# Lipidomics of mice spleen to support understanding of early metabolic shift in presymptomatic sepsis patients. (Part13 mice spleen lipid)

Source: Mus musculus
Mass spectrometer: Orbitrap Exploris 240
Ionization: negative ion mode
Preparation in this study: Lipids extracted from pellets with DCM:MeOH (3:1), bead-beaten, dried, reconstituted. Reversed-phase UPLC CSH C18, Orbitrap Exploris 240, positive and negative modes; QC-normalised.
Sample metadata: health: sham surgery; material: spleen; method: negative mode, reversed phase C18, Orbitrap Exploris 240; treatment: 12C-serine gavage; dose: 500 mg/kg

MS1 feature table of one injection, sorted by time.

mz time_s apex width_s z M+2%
863.505 309 1.1e5 6 1 -
738.135 310 2.9e5 5 1 37
754.008 310 2.6e5 6 1 110
774.065 310 1.6e5 5 1 35
712.058 310 1.6e5 6 - -
745.111 310 1.4e5 5 - -
713.059 310 1.2e5 5 - -
409.311 311 6.5e5 5 1 -
789.144 311 5.8e5 5 1 58
671.099 311 2.8e5 4 1 43
905.113 311 1.7e5 5 1 49
859.131 311 1.0e5 5 1 -
881.518 311 2.8e5 5 1 23
914.009 311 1.5e5 5 1 104
769.502 312 2.0e5 5 1 -
840.008 315 3.0e5 5 1 52
829.115 315 1.9e5 4 1 -
829.980 315 1.2e5 4 1 -
827.983 315 1.2e5 3 - -
848.040 315 1.1e5 3 - -
850.037 315 1.0e5 6 - -
838.011 316 2.6e5 5 1 -
755.115 316 2.3e5 4 1 42
824.543 316 1.2e5 7 1 -
203.087 317 5.7e5 5 - -
901.038 317 1.7e5 5 - -
866.008 317 1.5e5 5 1 -
201.071 317 1.4e5 5 - -
220.814 317 1.1e5 13 - -
789.144 318 6.6e5 5 1 72
831.112 318 4.2e5 6 1 65
802.121 318 3.7e5 6 1 83
833.035 318 3.4e5 5 1 75
815.141 318 3.0e5 5 1 53
876.038 318 2.9e5 5 - -
877.039 318 2.6e5 5 - -
891.008 318 1.8e5 5 1 104
203.074 318 1.8e5 6 - -
902.039 318 1.7e5 4 1 -
903.116 318 1.6e5 6 1 -
